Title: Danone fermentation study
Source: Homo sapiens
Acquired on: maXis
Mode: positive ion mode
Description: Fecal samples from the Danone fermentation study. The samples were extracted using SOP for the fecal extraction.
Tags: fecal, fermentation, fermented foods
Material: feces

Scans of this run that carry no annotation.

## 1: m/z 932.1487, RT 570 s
81.0308[15]
99.0794[15]
117.0911[42]
175.1363[14]
233.1796[22]
244.1706[14]
389.2542[22]
447.2932[15]
505.3326[24]
621.4214[14]
737.5043[17]
795.5427[16]
796.5466[15]
853.5851[14]
911.6376[18]
928.1616[34]
928.6545[51]
929.1693[233]
929.6694[200]
930.1677[139]
930.6387[258]
932.1477[999]

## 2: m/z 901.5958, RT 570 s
81.0288[45]
87.0423[167]
117.0906[50]
175.1329[25]
200.1248[31]
203.1259[47]
229.1414[33]
316.2105[25]
447.2930[35]
506.3320[26]
563.3848[31]
621.4151[33]
649.4168[25]
737.5135[26]
841.9227[28]
878.5938[76]
879.1017[54]
879.5955[57]
897.6345[33]
899.1212[271]
899.6212[329]
901.6037[999]

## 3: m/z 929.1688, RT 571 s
99.0804[110]
115.0739[82]
117.0907[214]
175.1318[175]
186.1252[95]
233.1729[117]
389.2581[81]
447.2910[176]
505.3346[167]
563.3831[191]
621.4239[182]
622.4215[100]
679.4597[333]
680.4718[82]
737.5002[179]
738.5041[82]
795.5436[143]
853.5757[106]
911.6313[102]
926.6858[123]
927.1929[197]
929.1645[999]

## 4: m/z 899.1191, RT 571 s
87.0437[679]
115.0747[123]
117.0906[137]
157.1042[107]
175.1332[128]
203.1270[105]
255.1596[87]
603.4032[69]
841.5706[119]
842.2541[78]
842.5905[97]
849.5818[105]
878.5962[364]
879.1003[188]
879.5942[178]
880.0986[105]
894.6196[83]
895.0953[81]
895.1302[101]
896.6400[347]
897.1316[102]
899.1238[999]

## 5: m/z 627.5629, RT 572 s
81.0460[618]
99.0981[269]
117.1143[695]
157.1335[262]
175.1652[444]
186.1602[497]
215.1879[434]
233.2174[270]
244.2100[569]
247.8772[999]
267.2305[671]
305.9319[263]
325.2826[306]
331.2766[283]
371.3113[321]
389.3231[421]
409.3490[367]
438.3733[281]
447.3803[390]
505.4265[381]
621.5392[421]
625.6214[759]

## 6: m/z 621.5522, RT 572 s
81.0458[376]
117.1127[999]
157.1513[269]
175.1663[558]
186.1599[324]
215.1870[259]
233.2202[228]
244.2127[261]
247.8801[460]
267.2307[341]
273.2378[265]
302.2578[228]
447.3832[328]
448.3862[244]
467.3989[353]
496.4274[263]
505.4301[554]
563.4838[295]
618.8630[566]
619.2000[769]
619.4871[828]
619.5436[493]

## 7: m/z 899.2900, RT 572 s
81.0466[140]
87.0602[877]
101.1166[112]
117.1134[256]
157.1519[102]
175.1669[113]
203.1672[228]
204.1715[113]
475.3762[105]
841.7458[129]
842.0780[241]
842.4225[115]
850.2339[111]
856.2574[134]
878.7641[483]
879.2546[358]
879.7656[361]
880.2695[172]
895.2881[213]
896.8121[249]
897.3091[176]
899.2968[999]

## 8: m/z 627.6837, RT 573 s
81.0608[395]
99.1173[432]
115.1168[386]
117.1348[732]
157.1813[603]
175.1987[532]
186.1949[635]
215.2275[625]
233.2635[552]
244.2615[694]
247.9268[799]
267.2815[765]
273.2859[472]
305.9911[371]
389.3972[581]
438.4540[386]
447.4657[413]
467.4854[430]
505.5313[459]
621.6636[552]
625.7400[999]
627.6813[366]

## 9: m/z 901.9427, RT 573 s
87.0774[164]
99.1181[26]
117.1368[38]
200.1965[31]
233.2612[19]
258.2629[18]
261.2662[19]
457.4556[19]
487.5120[19]
591.5988[20]
816.3759[19]
849.8972[28]
850.3945[18]
878.9281[100]
879.4384[105]
879.9557[20]
880.9285[18]
899.4600[273]
899.8928[19]
899.9676[280]
900.0681[22]
901.9434[999]

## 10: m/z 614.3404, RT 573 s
81.0592[337]
87.0761[560]
99.1155[300]
101.1350[190]
108.1269[882]
115.1198[264]
117.1351[656]
137.1577[219]
157.1755[270]
166.1923[435]
175.2005[999]
186.1966[339]
195.2228[247]
215.2274[383]
233.2626[535]
273.2903[230]
389.3978[192]
447.4661[266]
505.5281[358]
611.6304[202]
612.1290[330]
612.6339[256]

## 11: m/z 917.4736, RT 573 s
87.0761[143]
99.1174[218]
101.1336[193]
115.1177[213]
117.1348[456]
157.1822[212]
175.1993[250]
233.2622[218]
244.2614[245]
273.2910[248]
302.3235[183]
447.4608[194]
505.5272[169]
563.5945[242]
621.6520[164]
679.7213[234]
737.7828[205]
795.8443[206]
853.9049[129]
911.9693[144]
914.9907[186]
917.4730[999]

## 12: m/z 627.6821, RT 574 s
81.0616[401]
99.1183[401]
117.1355[999]
157.1791[339]
175.2004[313]
186.1962[879]
215.2293[532]
233.2634[337]
247.9239[757]
248.2600[378]
267.2794[480]
286.9706[334]
305.9910[320]
325.3438[470]
389.4021[412]
409.4275[353]
438.4548[384]
447.4679[573]
505.5251[443]
563.5901[561]
621.6569[610]
625.7349[516]

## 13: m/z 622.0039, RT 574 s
81.0609[896]
99.1176[737]
115.1180[618]
117.1351[842]
175.2007[633]
186.1970[788]
215.2300[640]
233.2664[586]
244.2593[750]
247.9260[839]
267.2774[999]
302.3235[629]
389.4001[727]
409.4173[590]
438.4546[979]
447.4663[801]
505.5273[833]
563.5897[642]
618.9800[658]
619.3118[824]
619.6219[849]
619.6570[918]

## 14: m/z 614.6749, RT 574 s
81.0621[387]
87.0763[519]
99.1175[335]
108.1269[876]
117.1359[999]
137.1600[630]
157.1822[221]
166.1902[324]
175.2017[623]
176.2063[210]
186.1906[434]
195.2218[262]
215.2317[278]
233.2715[226]
235.2497[247]
244.2616[239]
389.4014[285]
447.4706[316]
505.5269[301]
563.5854[272]
611.6357[254]
612.1143[231]

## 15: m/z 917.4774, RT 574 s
87.0765[159]
99.1178[163]
101.1339[166]
117.1360[499]
175.1995[371]
186.1948[198]
215.2276[159]
233.2638[195]
273.2903[266]
302.3229[220]
389.3980[240]
447.4635[256]
505.5278[320]
563.5942[224]
621.6497[253]
679.7199[336]
737.7790[320]
795.8473[291]
853.9146[242]
914.4878[197]
914.9991[176]
917.4741[999]

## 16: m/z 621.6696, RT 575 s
81.0615[625]
99.1185[450]
117.1355[999]
175.2012[409]
186.1944[586]
215.2268[494]
233.2655[436]
244.2592[405]
247.9245[919]
248.2581[452]
267.2783[579]
273.2908[488]
380.3918[387]
389.3984[515]
409.4224[450]
438.4581[434]
505.5240[512]
618.9778[437]
619.3138[501]
619.6030[505]
619.6581[496]
621.6607[390]

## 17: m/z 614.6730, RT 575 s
81.0612[288]
87.0761[526]
99.1170[466]
108.1278[556]
115.1191[331]
117.1345[999]
137.1590[576]
166.1906[488]
175.1996[862]
186.1992[288]
195.2245[196]
195.8819[320]
204.2349[187]
206.2174[211]
215.2291[274]
233.2634[482]
291.3270[206]
389.3984[298]
447.4611[384]
505.5239[209]
563.5919[313]
611.6200[372]

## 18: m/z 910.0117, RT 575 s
87.0771[699]
99.1175[391]
101.1348[438]
108.1265[327]
115.1196[589]
117.1352[737]
157.1821[370]
159.1985[155]
166.1900[215]
175.1996[859]
204.2314[300]
215.2492[196]
231.2475[171]
233.2651[999]
262.2986[353]
291.3291[562]
320.3593[229]
349.3856[152]
349.8934[178]
367.4097[213]
737.7856[154]
765.7899[175]

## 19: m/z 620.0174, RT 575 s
81.0609[331]
99.1167[336]
117.1361[999]
175.2016[238]
186.1956[375]
233.2611[256]
244.2579[435]
247.9252[685]
273.2932[377]
313.3164[420]
331.3358[360]
380.3927[374]
389.3973[494]
409.4229[458]
409.9267[303]
438.4586[488]
447.4643[599]
467.4875[371]
496.5222[297]
505.5302[471]
525.5469[270]
563.5912[313]

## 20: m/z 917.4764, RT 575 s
87.0769[193]
99.1171[280]
101.1343[185]
117.1353[506]
175.1995[416]
186.1954[231]
215.2285[217]
233.2641[225]
244.2582[239]
273.2915[282]
302.3209[217]
331.3524[250]
389.3996[257]
447.4696[184]
505.5298[260]
563.5908[306]
621.6562[284]
679.7200[341]
737.7853[312]
795.8469[292]
914.4930[184]
917.4747[999]

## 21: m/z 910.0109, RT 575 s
87.0766[380]
99.1175[225]
101.1334[390]
108.1272[359]
115.1189[289]
117.1351[999]
137.1571[120]
157.1815[335]
159.1988[266]
166.1913[124]
175.1993[989]
204.2334[237]
224.2551[175]
233.2641[944]
258.2628[149]
262.2962[484]
291.3289[656]
320.3612[278]
349.3972[229]
367.4061[159]
407.4556[154]
715.7866[176]

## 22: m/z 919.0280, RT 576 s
99.1170[311]
101.1339[241]
117.1348[592]
157.1820[249]
175.2000[505]
186.1969[237]
215.2260[280]
233.2634[296]
244.2583[325]
273.2908[328]
302.3214[368]
389.4047[308]
447.4658[304]
505.5298[329]
563.5952[399]
621.6526[434]
679.7169[339]
737.7831[376]
795.8475[298]
853.9075[290]
916.9735[999]
917.4720[967]

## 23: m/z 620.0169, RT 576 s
81.0615[418]
99.1175[644]
117.1350[961]
175.2012[454]
215.2254[437]
244.2604[647]
247.9258[999]
248.2585[481]
267.2806[342]
273.2863[339]
313.3207[399]
371.3805[305]
380.3907[603]
389.4010[608]
409.4232[770]
409.9249[410]
447.4664[839]
467.4862[525]
467.9919[316]
496.5189[432]
505.5261[620]
506.5297[360]

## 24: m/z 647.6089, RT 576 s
81.0602[35]
106.9801[29]
117.1442[21]
155.1373[26]
175.2006[23]
227.2836[40]
233.2641[27]
236.9728[24]
240.7930[24]
317.9076[21]
337.2327[999]
338.2353[91]
365.3201[21]
384.4411[24]
467.4792[33]
512.2180[25]
628.9968[44]
629.3402[37]
629.6809[24]
645.7162[73]
645.8105[36]
647.6103[404]

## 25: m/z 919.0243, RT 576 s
99.1177[559]
117.1346[810]
157.1822[386]
175.1988[684]
186.1956[399]
215.2273[434]
233.2639[369]
244.2602[579]
273.2938[593]
302.3253[502]
331.3565[368]
389.4060[400]
447.4659[511]
505.5287[451]
563.5913[498]
621.6544[494]
679.7216[516]
737.7852[551]
795.8436[504]
853.9075[411]
916.9678[999]
917.4717[986]

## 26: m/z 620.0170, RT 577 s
81.0606[414]
99.1175[433]
117.1363[999]
175.1994[370]
186.1981[337]
215.2283[340]
247.9247[730]
267.2780[532]
273.2907[508]
302.3256[457]
331.3467[342]
351.3596[375]
380.3956[373]
389.4028[482]
409.4240[770]
409.9233[346]
438.4571[720]
438.9535[407]
447.4615[729]
496.5191[339]
505.5266[443]
563.5879[493]

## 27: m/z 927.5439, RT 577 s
87.0757[220]
99.1177[292]
117.1354[599]
157.1815[370]
175.2009[509]
233.2651[250]
389.4000[508]
447.4664[581]
505.5258[592]
563.5916[868]
621.6536[921]
622.6630[271]
679.7181[999]
680.7209[377]
737.7783[793]
738.7867[445]
795.8466[867]
796.8524[343]
853.9113[766]
911.9754[480]
912.9813[218]
927.5533[224]

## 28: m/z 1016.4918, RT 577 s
930.9733[36]
931.8035[23]
931.8839[41]
931.9994[924]
932.3564[29]
932.4233[43]
932.4998[999]
932.7689[24]
932.8455[25]
932.8914[34]
933.0048[624]
933.5040[321]
933.6618[22]
934.0077[85]
934.5043[38]
1012.0519[24]
1012.5457[26]

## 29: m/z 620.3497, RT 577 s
81.0617[753]
99.1173[501]
117.1347[999]
157.1802[338]
175.1996[403]
186.1934[515]
215.2280[438]
233.2640[429]
244.2605[398]
247.9268[526]
267.2791[585]
273.2885[385]
286.9736[361]
302.3241[436]
380.3913[552]
389.3969[401]
409.4222[719]
438.4529[437]
447.4615[607]
467.4879[436]
505.5282[420]
563.5916[332]

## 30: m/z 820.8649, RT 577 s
99.1161[66]
115.1141[46]
117.1332[80]
157.1838[246]
175.1991[80]
189.2116[63]
235.2524[46]
264.2903[60]
337.2336[160]
371.3865[51]
555.5831[47]
764.4977[63]
764.8147[145]
797.8406[72]
816.8697[149]
817.3638[57]
817.3942[56]
817.8696[54]
817.9334[64]
818.3858[330]
818.8846[311]
820.8651[999]
